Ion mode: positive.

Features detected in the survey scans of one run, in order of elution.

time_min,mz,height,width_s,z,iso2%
12.05,185.987,7.1e0,4,-,-
12.06,445.320,3.8e1,7,-,-
12.06,115.971,2.1e1,4,-,-
12.06,349.300,1.9e1,4,-,-
12.06,101.076,1.1e1,4,-,-
12.06,159.967,9.6e0,5,-,-
12.06,137.964,8.2e0,5,-,-
12.06,442.390,6.1e0,3,-,-
12.07,396.338,3.5e1,5,-,-
12.07,379.307,3.4e1,4,-,-
12.08,128.951,1.6e1,13,-,-
12.08,113.968,4.8e1,58,-,-
12.08,186.974,3.5e1,3,-,-
12.09,410.356,4.1e1,7,-,-
12.09,542.432,1.2e1,7,-,-
12.10,158.968,3.0e1,6,-,-
12.10,102.094,1.3e1,5,-,-
12.11,101.508,7.1e0,3,-,-
12.11,169.979,7.1e0,3,-,-
12.13,379.313,3.5e1,2,-,-
12.13,223.992,1.7e1,7,-,-
12.13,322.301,1.6e1,7,-,-
12.13,468.379,1.6e1,4,-,-
12.13,512.432,7.1e0,5,-,-
12.13,484.397,3.9e1,4,-,-
12.13,140.997,2.8e1,6,-,-
12.13,489.349,2.3e1,5,-,-
12.14,112.520,2.2e1,20,-,-
12.15,143.963,3.3e1,8,-,-
12.15,313.916,1.3e1,3,-,-
12.15,425.380,1.0e1,4,-,-
12.15,114.017,6.1e0,4,-,-
12.16,440.360,4.1e1,7,-,-
12.16,142.989,1.5e1,4,-,-
12.16,393.314,1.4e1,5,-,-
12.17,149.956,6.1e0,4,-,-
12.18,396.332,3.6e1,4,-,-
12.18,184.993,3.6e1,4,-,-
12.18,101.011,8.2e0,11,-,-
12.18,174.956,5.1e0,3,-,-
12.19,145.962,1.6e1,4,-,-
12.19,262.161,7.1e0,4,-,-
12.19,243.888,1.7e1,4,-,-
12.19,130.968,1.4e1,7,-,-
12.19,137.970,1.1e1,5,-,-
12.19,160.982,5.1e0,9,-,-
12.21,433.246,8.1e0,6,-,-
12.21,110.523,8.1e0,5,-,-
12.22,115.970,2.8e1,4,-,-
12.22,597.322,8.1e0,9,-,-
12.23,258.900,9.1e0,4,-,-
12.24,128.956,2.1e1,10,-,-
12.25,158.970,3.4e1,9,-,-
12.25,141.000,2.3e1,3,-,-
12.25,327.257,1.4e1,4,-,-
12.25,523.364,1.1e1,8,-,-
12.25,111.982,1.1e1,8,-,-
12.25,108.963,6.1e0,5,-,-
12.27,454.369,1.8e1,4,-,-
12.28,107.077,6.6e0,3,-,-
12.29,154.986,2.5e1,3,-,-
12.29,159.971,7.1e0,7,-,-
12.30,112.522,2.3e1,7,-,-
12.30,117.962,1.3e1,3,-,-
12.30,182.975,4.7e1,13,-,-
12.30,115.968,2.7e1,16,-,-
12.30,165.991,1.6e1,4,-,-
12.30,415.322,1.3e1,5,-,-
12.30,102.033,8.1e0,4,-,-
12.31,143.965,3.7e1,16,-,-
12.31,394.354,7.1e0,5,-,-
12.33,130.971,1.1e1,6,-,-
12.33,256.923,7.1e0,3,-,-
12.34,101.015,6.6e0,2,-,-
12.35,113.019,2.4e1,10,-,-
12.35,522.362,3.0e1,3,-,-
12.35,100.012,1.3e1,10,-,-
12.36,111.522,4.2e1,36,-,-
12.36,125.968,1.1e1,10,-,-
12.36,101.075,1.1e1,7,-,-
12.37,145.957,1.4e1,5,-,-
12.38,108.966,1.1e1,5,-,-
12.39,371.288,9.2e0,3,-,-
12.40,114.018,8.4e0,4,-,-
12.40,142.967,8.2e0,4,-,-
12.41,184.988,4.4e1,12,-,-
12.41,556.455,1.0e1,5,-,-
12.41,561.413,6.1e0,3,-,-
12.41,154.962,1.3e1,4,-,-
12.42,101.009,9.9e0,3,-,-
12.42,102.091,8.0e0,4,-,-
12.43,111.523,3.6e1,7,-,-
12.43,158.962,2.6e1,10,-,-
12.43,241.893,2.5e1,7,-,-
12.43,512.428,1.4e1,6,-,-
12.43,159.971,9.1e0,6,-,-
12.44,165.989,2.0e1,7,-,-
12.44,100.016,1.4e1,7,-,-
12.44,149.027,1.3e1,2,-,-
12.45,101.075,1.2e1,9,-,-
12.46,102.125,8.2e0,6,-,-
12.48,102.037,7.1e0,8,-,-
12.48,153.957,6.1e0,6,-,-
12.49,128.957,1.6e1,12,-,-
12.49,187.988,6.1e0,3,-,-
12.50,112.521,2.4e1,14,-,-
12.50,114.019,7.1e0,3,-,-
12.51,102.131,6.1e0,4,-,-
12.52,100.012,1.5e1,7,-,-
12.52,137.968,1.3e1,5,-,-
12.52,110.522,8.1e0,6,-,-
12.53,102.089,1.0e1,5,-,-
12.54,495.380,1.0e1,6,-,-
12.55,523.359,1.6e1,7,-,-
12.55,301.151,1.2e1,4,-,-
12.55,517.357,1.0e1,5,-,-
12.56,102.509,6.1e0,5,-,-
12.58,195.997,7.1e0,6,-,-
12.58,112.973,7.1e0,5,-,-
12.58,451.376,6.1e0,5,-,-
12.59,241.887,1.6e1,5,-,-
12.60,149.030,3.0e1,7,-,-
12.60,112.517,2.6e1,5,-,-
12.60,125.966,1.2e1,4,-,-
12.60,526.424,8.1e0,3,-,-
12.62,110.020,3.4e1,23,-,-
12.63,138.988,1.1e1,4,-,-
12.63,113.970,4.1e1,7,-,-
12.63,223.996,2.8e1,4,-,-
12.64,429.330,2.5e1,3,-,-
12.65,137.970,1.5e1,6,-,-
12.65,451.375,1.1e1,5,-,-
12.65,125.971,1.0e1,8,-,-
12.66,468.399,2.1e1,10,-,-
12.66,301.141,1.0e1,4,-,-
12.67,512.419,2.7e1,7,-,-
12.68,243.887,1.9e1,3,-,-
12.68,130.975,1.2e1,5,-,-
12.68,244.886,8.1e0,6,-,-
12.68,156.993,1.3e1,6,-,-
12.68,126.973,1.2e1,3,-,-
12.68,102.091,1.1e1,5,-,-
12.68,510.299,7.1e0,2,-,-
12.68,101.006,5.1e0,2,-,-
12.69,429.324,3.6e1,8,-,-
12.69,473.342,2.0e1,3,-,-
12.70,137.967,1.4e1,4,-,-
12.71,531.275,1.0e1,7,-,-
12.72,184.992,4.3e1,5,-,-
12.72,142.995,1.4e1,7,-,-
12.73,117.960,1.0e1,5,-,-
12.73,295.911,6.1e0,3,-,-
12.74,243.895,2.0e1,5,-,-
12.74,178.984,6.1e0,3,-,-
12.74,155.973,6.1e0,2,-,-
12.74,140.957,1.8e1,9,-,-
12.75,241.890,2.6e1,4,-,-
12.75,130.970,1.0e1,4,-,-
12.75,149.989,9.1e0,4,-,-
12.77,186.987,3.3e1,6,-,-
12.79,158.967,2.5e1,8,-,-
12.79,489.251,7.1e0,5,-,-
12.79,112.973,6.1e0,4,-,-
12.79,101.075,1.3e1,14,-,-
12.80,156.992,1.2e1,2,-,-
12.80,117.968,1.2e1,7,-,-
12.80,163.989,7.1e0,7,-,-
12.80,102.098,6.1e0,2,-,-
12.81,179.002,1.3e1,4,-,-
12.81,151.979,6.5e0,5,-,-
12.81,639.178,6.1e0,4,-,-
12.82,509.300,1.7e1,6,-,-
12.82,489.268,6.1e0,6,-,-
12.83,473.342,2.1e1,4,-,-
12.83,149.023,9.4e0,4,-,-
12.83,112.965,8.1e0,3,-,-
12.84,114.971,5.1e0,4,-,-
12.84,101.012,9.9e0,7,-,-
12.84,108.025,6.1e0,2,-,-
12.84,158.008,6.1e0,5,-,-
12.85,223.994,2.9e1,7,-,-
12.87,130.969,1.3e1,3,-,-
12.88,337.282,3.2e1,3,-,-
12.88,158.965,2.0e1,5,-,-
12.88,140.954,1.7e1,4,-,-
12.88,101.971,6.1e0,4,-,-
12.89,395.348,6.1e0,4,-,-
12.90,182.976,4.2e1,5,-,-
12.90,102.089,1.1e1,4,-,-
12.90,101.070,1.1e1,9,-,-
12.90,125.967,1.1e1,3,-,-
12.90,113.968,3.6e1,27,-,-
12.90,438.390,8.1e0,4,-,-
12.90,166.976,7.1e0,4,-,-
12.92,115.969,2.6e1,21,-,-
12.92,124.961,8.3e0,4,-,-
12.93,108.968,8.1e0,3,-,-
12.93,102.129,7.1e0,3,-,-
12.94,141.001,3.0e1,10,-,-
12.94,113.018,2.6e1,12,-,-
12.94,130.967,7.1e0,3,-,-
12.95,245.887,1.3e1,5,-,-
12.96,509.296,9.3e0,3,-,-
12.97,363.319,1.8e1,3,-,-
12.97,201.010,1.3e1,13,-,-
12.98,184.988,4.7e1,4,-,-
12.99,113.021,2.6e1,8,-,-
12.99,117.959,1.0e1,4,-,-
12.99,491.285,6.2e0,3,-,-
13.00,182.970,4.2e1,4,-,-
13.00,128.955,1.2e1,23,-,-
13.00,313.903,1.1e1,4,-,-
13.00,142.991,1.1e1,4,-,-
13.00,224.993,8.0e0,4,-,-
13.01,110.022,3.4e1,24,-,-
13.01,424.366,8.1e0,4,-,-
13.01,159.972,6.1e0,3,-,-
13.01,565.193,6.1e0,4,-,-
13.03,165.988,2.6e1,16,-,-
13.03,101.013,8.1e0,2,-,-
13.03,873.521,7.1e0,4,-,-
13.04,112.520,2.9e1,32,-,-
13.04,243.892,2.3e1,3,-,-
13.04,145.960,1.8e1,3,-,-
13.04,144.988,1.5e1,12,-,-
13.04,153.958,7.1e0,6,-,-
13.05,241.888,2.4e1,6,-,-
13.05,100.014,1.9e1,7,-,-
13.05,156.998,1.4e1,3,-,-
13.05,102.130,9.1e0,7,-,-
13.06,128.951,1.3e1,6,-,-
13.06,100.961,9.1e0,12,-,-
13.06,140.998,4.8e1,3,-,-
13.07,429.324,1.2e1,4,-,-
13.07,711.450,9.1e0,5,-,-
13.07,149.954,7.1e0,4,-,-
13.08,101.069,1.8e1,8,-,-
13.08,385.315,1.3e1,4,-,-
13.08,101.512,1.2e1,4,-,-
13.08,111.981,8.9e0,8,-,-
13.09,101.075,1.6e1,13,-,-
13.09,142.988,1.4e1,4,-,-
13.10,108.964,6.1e0,6,-,-
13.10,130.961,5.1e0,5,-,-
13.11,117.964,1.2e1,4,-,-
13.11,256.924,1.0e1,4,-,-
13.11,114.016,8.1e0,5,-,-
13.12,165.993,2.1e1,4,-,-
13.14,241.887,2.6e1,6,-,-
13.14,112.960,5.8e0,8,-,-
13.15,337.286,1.7e1,5,-,-
13.16,245.885,1.2e1,5,-,-
13.16,110.525,6.1e0,4,-,-
13.17,163.997,6.1e0,3,-,-
13.17,126.972,5.1e0,7,-,-
13.17,112.519,3.0e1,4,-,-
13.17,137.970,1.6e1,4,-,-
13.17,102.094,8.1e0,7,-,-
13.18,138.983,1.4e1,5,-,-
13.19,241.894,2.6e1,7,-,-
13.19,156.991,1.3e1,4,-,-
13.20,492.284,6.2e0,4,-,-
13.21,128.955,1.0e1,6,-,-
13.22,337.284,2.4e1,3,-,-
13.23,270.105,1.0e1,4,-,-
13.23,159.969,9.6e0,6,-,-
13.23,110.022,3.2e1,24,-,-
13.23,140.963,1.5e1,4,-,-
13.24,526.442,9.5e0,9,-,-
13.25,141.992,2.9e1,4,-,-
13.25,101.014,1.2e1,10,-,-
13.25,541.178,9.2e0,6,-,-
13.25,286.905,6.7e0,6,-,-
13.25,215.888,6.2e0,7,-,-
13.26,312.260,3.1e1,4,-,-
13.26,482.406,8.3e0,5,-,-
13.27,270.098,1.2e1,4,-,-
13.28,466.263,1.4e1,12,-,-
13.29,140.959,1.2e1,4,-,-
13.30,156.991,1.2e1,3,-,-
13.30,448.256,9.1e0,9,-,-
13.30,570.453,8.1e0,4,-,-
13.31,447.259,4.3e1,7,-,-
13.31,114.018,1.0e1,9,-,-
13.31,178.989,8.6e0,9,-,-
13.32,112.521,3.5e1,18,-,-
13.32,113.016,2.5e1,7,-,-
13.32,302.978,1.8e1,3,-,-
13.33,141.002,3.0e1,10,-,-
13.34,117.963,1.8e1,10,-,-
13.34,158.958,1.0e1,3,-,-
13.35,223.998,3.6e1,9,-,-
13.35,102.131,8.4e0,9,-,-
13.36,113.966,3.4e1,10,-,-
13.36,186.988,2.4e1,7,-,-
13.36,112.968,8.1e0,5,-,-
13.37,141.963,4.6e1,5,-,-
13.37,165.992,1.8e1,7,-,-
13.38,113.970,2.8e1,8,-,-
13.38,541.185,1.5e1,3,-,-
13.38,149.025,7.1e0,5,-,-
13.39,154.969,2.0e1,10,-,-
13.39,130.966,5.1e0,3,-,-
13.39,539.196,2.7e1,12,-,-
13.39,241.888,2.5e1,4,-,-
13.39,101.073,1.9e1,25,-,-
13.39,526.430,1.0e1,5,-,-
13.39,224.991,8.1e0,9,-,-
13.39,102.091,7.1e0,7,-,-
13.40,143.963,4.4e1,4,-,-
13.41,145.962,2.4e1,5,-,-
13.41,137.967,1.3e1,6,-,-
13.42,182.971,4.3e1,5,-,-
13.42,243.893,3.6e1,9,-,-
13.42,284.915,1.7e1,4,-,-
13.43,312.266,2.6e1,3,-,-
13.44,128.953,1.0e1,8,-,-
13.45,130.970,7.1e0,4,-,-
13.46,223.992,3.1e1,9,-,-
13.46,115.968,2.8e1,19,-,-
13.48,142.998,1.7e1,5,-,-
13.48,337.273,1.6e1,3,-,-
13.49,447.260,3.5e1,6,-,-
13.50,241.888,2.5e1,3,-,-
13.50,145.959,2.4e1,21,-,-
13.50,125.968,1.5e1,3,-,-
13.50,438.394,9.1e0,4,-,-
13.50,540.212,6.1e0,4,-,-
13.51,443.346,1.8e1,5,-,-
13.51,101.513,1.0e1,12,-,-
13.51,102.131,9.1e0,4,-,-
13.52,186.983,3.1e1,4,-,-
13.52,115.969,3.1e1,4,-,-
13.52,100.015,2.0e1,8,-,-
13.52,245.883,1.6e1,4,-,-
13.52,100.958,8.2e0,6,-,-
13.53,746.562,6.1e0,3,-,-
13.54,286.911,1.4e1,5,-,-
13.54,466.270,1.2e1,4,-,-
13.54,102.097,1.0e1,3,-,-
13.55,165.997,1.7e1,5,-,-
13.56,112.523,3.7e1,8,-,-
13.56,113.967,2.4e1,10,-,-
13.56,539.188,2.0e1,5,-,-
13.56,178.991,9.1e0,2,-,-
13.56,124.960,8.1e0,4,-,-
13.56,488.367,6.4e0,4,-,-
13.56,102.511,5.5e0,7,-,-
13.56,443.329,1.0e1,5,-,-
13.58,223.992,2.9e1,4,-,-
13.58,241.891,2.5e1,6,-,-
13.58,101.508,1.4e1,7,-,-
13.59,140.999,4.0e1,12,-,-
13.59,137.968,1.4e1,5,-,-
13.59,196.003,1.0e1,2,-,-
13.60,155.001,1.1e1,5,-,-
13.60,153.954,1.1e1,3,-,-
13.61,110.021,2.6e1,15,-,-
13.61,153.967,8.4e0,5,-,-
13.62,141.962,3.8e1,5,-,-
13.62,465.274,3.7e1,6,-,-
13.62,447.259,3.4e1,10,-,-
13.62,112.971,7.1e0,3,-,-
13.64,483.277,1.7e1,4,-,-
13.64,158.968,1.6e1,4,-,-
13.64,286.917,1.1e1,5,-,-
13.65,149.025,8.1e0,8,-,-
13.66,154.970,2.3e1,12,-,-
13.66,102.130,8.1e0,5,-,-
13.67,302.980,1.3e1,4,-,-
13.67,141.986,3.7e1,5,-,-
13.67,620.627,6.1e0,6,-,-
13.69,270.100,1.5e1,3,-,-
13.70,165.992,2.7e1,4,-,-
13.71,215.890,6.1e0,3,-,-
13.72,101.074,1.8e1,3,-,-
13.72,102.135,6.1e0,5,-,-
13.72,241.888,2.3e1,5,-,-
13.72,128.952,1.1e1,4,-,-
13.72,751.522,7.5e0,4,-,-
13.72,113.518,5.1e0,5,-,-
13.73,223.993,3.4e1,10,-,-
13.74,267.894,6.1e0,5,-,-
13.74,270.107,6.1e0,3,-,-
13.75,243.890,3.7e1,6,-,-
13.75,241.893,2.2e1,6,-,-
13.76,161.971,6.7e0,4,-,-
13.76,144.962,6.1e0,4,-,-
13.77,186.985,4.2e1,6,-,-
13.77,154.976,2.6e1,4,-,-
13.77,114.013,7.1e0,3,-,-
13.77,149.023,6.1e0,5,-,-
13.78,399.324,1.0e1,5,-,-
13.78,102.092,9.1e0,4,-,-
13.78,178.996,7.7e0,7,-,-
13.78,112.966,5.4e0,4,-,-
13.78,101.074,2.1e1,10,-,-
13.78,156.996,1.2e1,7,-,-
13.78,408.360,9.1e0,4,-,-
13.79,141.960,4.0e1,5,-,-
